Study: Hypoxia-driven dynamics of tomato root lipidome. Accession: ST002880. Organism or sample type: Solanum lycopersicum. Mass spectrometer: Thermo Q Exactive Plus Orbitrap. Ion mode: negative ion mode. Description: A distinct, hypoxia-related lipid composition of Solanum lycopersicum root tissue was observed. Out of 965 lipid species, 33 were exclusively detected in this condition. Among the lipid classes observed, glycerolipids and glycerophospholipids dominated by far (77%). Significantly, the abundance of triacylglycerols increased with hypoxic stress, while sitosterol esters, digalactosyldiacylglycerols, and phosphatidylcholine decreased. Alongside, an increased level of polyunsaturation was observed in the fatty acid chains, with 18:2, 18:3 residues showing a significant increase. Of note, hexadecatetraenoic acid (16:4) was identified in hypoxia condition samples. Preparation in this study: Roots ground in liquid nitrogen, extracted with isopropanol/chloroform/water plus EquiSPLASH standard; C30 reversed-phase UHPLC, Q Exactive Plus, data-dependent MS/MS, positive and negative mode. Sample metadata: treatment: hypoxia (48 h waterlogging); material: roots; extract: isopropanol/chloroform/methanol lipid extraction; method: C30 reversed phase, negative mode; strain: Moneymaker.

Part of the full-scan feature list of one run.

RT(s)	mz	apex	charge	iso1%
5	134.0459	4.4e5	-	-
5	201.1124	3.3e5	-	-
5	112.9978	3.3e5	-	-
5	128.0339	3.3e5	-	-
5	137.0231	3.0e5	-	-
5	185.0810	2.6e5	-	-
5	171.0652	2.6e5	-	-
5	293.1758	2.6e5	-	-
5	197.8071	2.5e5	-	-
5	279.0720	2.3e5	-	-
5	199.0968	1.7e5	-	-
5	201.0760	1.5e5	-	-
5	157.0495	1.3e5	-	-
5	219.0140	1.2e5	-	-
5	215.1282	1.1e5	-	-
5	199.8042	1.0e5	-	-
5	271.2280	8.9e4	-	-
5	165.0182	8.0e4	-	-
5	319.8169	8.0e4	-	-
5	313.2385	7.9e4	-	-
5	161.0444	5.9e4	-	-
10	380.9095	9.7e4	-	-
10	289.8464	2.5e5	-	-
10	295.8666	1.3e5	-	-
10	325.8958	8.7e4	-	-
10	293.8696	3.0e5	-	-
10	247.8794	1.3e5	-	-
10	115.9143	7.9e4	-	-
10	116.9236	6.6e4	-	-
11	114.9326	4.0e5	-	-
11	115.9234	9.4e4	-	-
12	117.9177	4.0e5	-	-
13	417.8756	3.9e5	-	-
14	115.9149	8.0e4	-	-
15	117.9236	1.1e5	-	-
15	144.9162	1.0e5	-	-
19	100.9244	4.0e5	-	-
19	117.9237	1.0e5	-	-
20	112.9886	6.2e4	-	-
20	116.9237	6.1e4	-	-
21	115.9591	9.4e4	-	-
21	113.0230	8.6e4	-	-
21	115.9151	8.0e4	-	-
25	117.9176	3.4e5	-	-
26	144.8668	7.2e4	-	-
26	115.8797	7.0e4	-	-
27	160.9343	6.4e4	-	-
29	117.9177	3.9e5	-	-
29	144.9163	1.0e5	-	-
29	144.9780	9.0e4	-	-
29	115.9601	8.4e4	-	-
29	112.9800	7.6e4	-	-
31	112.9976	5.9e4	-	-
31	187.0967	3.8e5	-	-
31	293.1758	2.6e5	1	18
31	279.0720	2.2e5	1	11
31	134.0458	7.3e4	-	-
31	144.9797	6.5e4	-	-
31	221.0814	6.2e4	-	-
32	100.9245	3.4e5	-	-
35	130.9276	1.6e5	-	-
35	158.9769	8.2e4	-	-
35	100.9244	3.1e5	-	-
36	144.9779	8.1e4	-	-
36	115.9592	8.1e4	-	-
37	117.9177	3.4e5	-	-
37	101.9399	2.5e5	-	-
37	146.9222	1.3e5	-	-
37	144.9164	1.0e5	-	-
37	101.9226	9.9e4	-	-
37	115.9152	7.7e4	-	-
38	197.8072	2.1e5	-	-
38	195.8100	1.8e5	-	-
38	199.8042	1.3e5	-	-
38	116.0339	8.5e4	-	-
38	205.8390	7.9e4	-	-
38	207.8361	6.9e4	-	-
39	115.8784	7.0e4	-	-
39	144.8651	6.6e4	-	-
41	117.9176	2.6e5	-	-
42	225.8968	2.8e5	-	-
42	188.9323	2.0e5	-	-
42	232.9308	2.0e5	-	-
42	265.1478	1.8e5	-	-
42	146.9221	1.7e5	-	-
42	249.9779	1.7e5	-	-
42	215.8679	1.6e5	-	-
42	187.9410	1.6e5	-	-
42	147.9200	1.3e5	-	-
42	154.9730	1.1e5	-	-
42	217.8649	9.8e4	-	-
42	189.9299	9.8e4	-	-
42	207.9305	8.6e4	-	-
42	206.9720	8.6e4	-	-
42	362.8753	8.5e4	-	-
42	158.9769	7.3e4	-	-
42	193.9307	6.1e4	1	21
47	118.9228	5.0e5	-	-
47	117.9237	1.1e5	-	-
49	115.9601	7.2e4	-	-
49	131.9143	5.5e5	-	-
49	133.9223	5.2e5	-	-
49	100.9245	4.9e5	-	-
49	117.9349	4.7e5	-	-
49	261.9140	2.1e5	-	-
49	115.8793	1.0e5	-	-
51	183.8970	1.5e5	-	-
53	312.8645	5.4e5	-	-
53	358.0827	5.3e5	-	-
53	160.9727	5.3e5	-	-
53	328.1189	5.2e5	-	-
53	365.0180	4.9e5	-	-
53	385.1140	4.8e5	-	-
53	145.0130	4.2e5	-	-
53	358.1296	4.1e5	-	-
53	442.8937	3.8e5	-	-
53	301.0709	3.8e5	-	-
53	329.0878	3.8e5	-	-
53	314.8616	3.7e5	-	-
53	309.1193	3.7e5	-	-
53	113.0240	3.5e5	-	-
53	130.9564	3.5e5	-	-
53	256.9026	3.4e5	-	-
53	200.0194	3.4e5	-	-
53	390.8805	3.2e5	-	-
53	376.9034	3.1e5	-	-
53	218.0301	3.0e5	-	-
53	432.8650	3.0e5	-	-
53	555.1633	2.9e5	-	-
53	324.8902	2.9e5	-	-
53	364.0957	2.9e5	-	-
53	132.8665	2.8e5	-	-
53	186.9173	2.8e5	-	-
53	225.0611	2.7e5	-	-
53	120.9263	2.7e5	-	-
53	127.0363	2.7e5	-	-
53	337.1506	2.7e5	-	-
53	204.0506	2.5e5	-	-
53	232.0824	2.4e5	-	-
53	179.0552	2.3e5	-	-
53	115.0022	2.1e5	-	-
53	350.0977	2.1e5	-	-
53	469.1924	2.0e5	-	-
53	365.1383	1.9e5	-	-
53	510.8816	1.8e5	-	-
53	311.0020	1.6e5	-	-
53	565.1929	1.5e5	-	-
53	195.0291	1.4e5	-	-
53	474.1771	1.4e5	-	-
53	199.0216	1.2e5	-	-
54	131.0336	5.3e5	-	-
54	319.0589	5.2e5	-	-
54	421.0907	5.0e5	-	-
54	299.0903	3.7e5	-	-
54	361.0696	3.7e5	-	-
54	112.9882	3.6e5	-	-
54	250.8331	2.9e5	-	-
54	239.0325	2.6e5	-	-
54	261.1343	2.6e5	-	-
54	259.0974	2.3e5	-	-
54	350.0509	2.3e5	-	-
54	186.1126	2.2e5	-	-
54	269.0629	2.2e5	-	-
54	459.1635	2.1e5	-	-
54	345.0746	2.1e5	-	-
54	265.0566	2.0e5	-	-
54	321.0560	1.9e5	-	-
54	257.0433	1.8e5	-	-
54	152.9948	1.6e5	-	-
54	255.0275	1.6e5	-	-
54	659.2167	1.6e5	-	-
54	134.8637	1.6e5	-	-
54	282.1134	1.6e5	-	-
54	237.0250	1.5e5	-	-
54	158.9101	1.1e5	-	-
54	137.0344	1.1e5	-	-
54	257.0885	1.1e5	-	-
54	136.8618	1.0e5	-	-
56	302.8467	5.6e5	-	-
56	170.8916	4.1e5	-	-
56	228.9931	3.5e5	-	-
56	327.1215	3.2e5	-	-
56	370.8339	3.0e5	-	-
56	238.8799	2.6e5	-	-
56	354.8087	1.9e5	-	-
56	330.8476	1.3e5	-	-
57	134.0459	5.6e5	-	-
57	276.8648	5.4e5	-	-
57	260.8624	5.4e5	-	-
57	452.9226	4.4e5	-	-
57	386.8192	4.4e5	-	-
57	406.8659	4.1e5	-	-
57	298.8469	3.9e5	-	-
57	448.8507	3.8e5	-	-
57	178.8968	3.4e5	-	-
57	234.9303	3.2e5	-	-
57	328.8496	3.2e5	-	-
57	312.8241	3.1e5	-	-
57	203.0554	2.7e5	-	-
57	400.9090	2.6e5	-	-
57	382.8597	2.1e5	-	-
57	255.0904	1.8e5	-	-
57	396.8366	1.7e5	-	-
57	334.8059	1.6e5	-	-
57	214.1443	1.6e5	-	-
57	193.0498	1.6e5	-	-
57	212.0195	1.5e5	-	-
57	313.1280	1.5e5	-	-
57	112.0026	1.4e5	-	-
57	112.9966	1.1e5	-	-
57	520.9099	1.1e5	-	-
57	468.8965	1.1e5	-	-
57	129.9616	1.0e5	-	-
59	458.8797	5.4e5	-	-
59	177.0184	5.2e5	-	-
59	464.8360	4.9e5	-	-
59	276.8473	4.9e5	-	-
59	149.0232	4.9e5	-	-
59	344.8346	4.7e5	-	-
59	270.0563	4.5e5	-	-
59	416.7992	4.4e5	-	-
59	393.0496	4.0e5	1	38
59	300.8708	3.8e5	-	-
59	167.0339	3.7e5	-	-
59	154.0134	3.6e5	-	-
59	407.1560	3.6e5	-	-
59	188.9244	3.3e5	-	-
59	199.0969	3.2e5	-	-
59	338.8543	3.2e5	-	-
59	202.9027	3.1e5	-	-
59	374.8148	3.0e5	-	-
59	147.0651	2.9e5	-	-
59	262.8690	2.9e5	-	-
59	256.9127	2.8e5	-	-
59	179.0340	2.8e5	-	-
59	320.8285	2.7e5	-	-
59	189.1124	2.7e5	-	-
59	218.9126	2.6e5	-	-
59	500.7721	2.6e5	-	-
59	240.8866	2.6e5	-	-
59	225.1127	2.2e5	-	-
59	163.0238	2.2e5	-	-
59	157.0495	2.1e5	-	-
59	163.0390	2.1e5	-	-
59	239.0921	2.1e5	-	-
59	165.9459	1.9e5	-	-
59	229.0866	1.8e5	-	-
59	379.1247	1.8e5	-	-
59	318.0619	1.8e5	-	-
59	161.0445	1.8e5	-	-
59	243.1235	1.7e5	-	-
59	388.8166	1.7e5	-	-
59	324.8999	1.5e5	-	-
59	265.1195	1.5e5	-	-
59	290.8420	1.4e5	-	-
59	229.1077	1.3e5	-	-
59	117.0179	1.3e5	-	-
59	143.0337	1.3e5	-	-
59	201.0761	1.0e5	-	-
59	223.0734	9.7e4	-	-
59	222.0766	9.4e4	-	-
60	332.9920	5.2e5	-	-
60	171.0653	4.1e5	-	-
60	192.9957	3.9e5	-	-
60	434.8261	3.8e5	-	-
60	159.0651	3.5e5	-	-
60	269.1395	3.2e5	-	-
60	257.0818	2.9e5	-	-
60	228.1601	2.9e5	-	-
60	159.0287	2.8e5	-	-
60	118.0285	2.8e5	-	-
60	287.1500	2.3e5	-	-
60	203.1281	2.2e5	-	-
60	255.0662	2.2e5	-	-
60	105.0178	2.2e5	-	-
60	175.0966	2.1e5	-	-
60	521.1236	2.0e5	-	-
60	316.8726	2.0e5	-	-
60	118.9405	1.9e5	-	-
60	177.0547	1.8e5	-	-
60	267.0874	1.7e5	-	-
60	271.1553	1.7e5	-	-
60	173.0001	1.7e5	-	-
60	103.0385	1.7e5	-	-
60	209.0813	1.6e5	-	-
60	215.0919	1.5e5	-	-
60	254.8650	1.4e5	-	-
60	273.1343	1.4e5	-	-
60	203.0918	1.4e5	-	-
60	122.0233	1.0e5	-	-
60	112.9915	8.4e4	-	-
62	201.1125	5.4e5	-	-
62	242.1758	5.3e5	-	-
62	329.2334	4.5e5	1	18
62	131.0701	4.5e5	-	-
62	169.0859	4.0e5	-	-
62	287.0019	4.0e5	-	-
62	325.2020	3.9e5	-	-
62	229.1440	3.6e5	-	-
62	227.1284	3.6e5	-	-
62	112.9888	3.3e5	-	-
62	235.1700	3.3e5	-	-
62	255.1235	3.0e5	-	-
62	307.1551	2.8e5	-	-
62	238.0718	2.8e5	-	-
62	479.2130	2.8e5	-	-
62	207.0656	2.5e5	-	-
62	168.0291	2.5e5	-	-
62	152.0342	2.2e5	-	-
62	346.0755	2.2e5	-	-
62	197.0811	2.0e5	-	-
62	117.0543	2.0e5	-	-
62	213.1126	2.0e5	-	-
62	147.0439	2.0e5	-	-
62	257.1394	1.9e5	-	-
62	317.1605	1.9e5	-	-
62	195.9261	1.7e5	-	-
62	283.1551	1.7e5	-	-
62	325.1656	1.6e5	-	-
62	157.0858	1.6e5	-	-
62	196.8537	1.6e5	-	-
62	245.1393	1.6e5	-	-
62	341.1968	1.5e5	-	-
62	231.1598	1.5e5	-	-
62	231.1233	1.5e5	-	-
62	169.8625	1.4e5	-	-
62	285.1342	1.4e5	-	-
62	297.1707	1.4e5	-	-
62	225.0553	1.3e5	-	-
62	112.9897	1.3e5	-	-
62	138.8888	1.3e5	-	-
62	166.0499	1.2e5	-	-
62	285.1707	1.2e5	-	-
62	217.1439	1.1e5	-	-
62	327.1813	1.1e5	-	-
62	497.2239	1.1e5	-	-
62	303.1448	1.0e5	-	-
62	143.0701	9.9e4	-	-
62	159.0390	8.7e4	-	-
62	190.8550	8.5e4	-	-
62	181.0862	7.8e4	-	-
64	251.0171	3.0e5	-	-
64	196.9307	2.7e5	-	-
64	271.0281	2.2e5	-	-
64	183.1017	1.2e5	-	-
64	176.9160	9.2e4	-	-
65	199.0757	3.1e5	-	-
65	251.9036	2.7e5	-	-
65	199.8824	2.1e5	-	-
65	245.9405	1.4e5	-	-
65	198.8845	1.3e5	-	-
65	267.8986	1.3e5	-	-
65	271.0976	1.2e5	-	-
65	247.9384	1.2e5	-	-
65	199.1331	1.1e5	-	-
65	197.8847	1.0e5	-	-
67	280.0615	4.4e5	-	-
67	193.0862	3.9e5	-	-
67	243.1599	2.5e5	-	-
67	195.8767	2.4e5	-	-
67	260.8394	2.2e5	-	-
67	179.8816	1.3e5	-	-
67	213.1489	1.1e5	-	-
67	158.9676	6.9e4	-	-
68	387.2864	4.8e5	-	-
68	220.1460	4.3e5	-	-
68	391.1433	3.3e5	-	-
68	392.0935	2.8e5	-	-
68	241.1443	2.8e5	-	-
68	361.1632	2.2e5	-	-
68	207.1384	1.7e5	-	-
68	299.1498	1.6e5	-	-
68	257.1757	1.6e5	-	-
68	343.2125	1.3e5	-	-
68	423.1638	1.1e5	-	-
68	329.1971	9.8e4	-	-
68	269.1759	9.4e4	-	-
68	381.1528	9.3e4	-	-
68	296.1502	8.1e4	-	-
68	283.1915	7.7e4	-	-
68	209.1539	7.1e4	-	-
68	345.1554	6.3e4	-	-
68	379.2135	5.9e4	-	-
70	365.0728	5.3e5	-	-
70	329.1606	4.8e5	1	15
70	327.2177	3.9e5	1	26
70	242.0820	3.8e5	-	-
70	194.0814	3.5e5	-	-
70	201.1488	3.5e5	-	-
70	329.1521	3.1e5	-	-
70	331.1763	2.9e5	-	-
70	660.3421	2.8e5	-	-
70	141.0908	2.5e5	-	-
70	295.1548	2.1e5	-	-
70	313.1655	2.1e5	-	-
70	271.1912	1.9e5	-	-
70	399.2020	1.9e5	-	-
70	414.0758	1.9e5	-	-
70	195.1383	1.8e5	-	-
70	281.1757	1.7e5	-	-
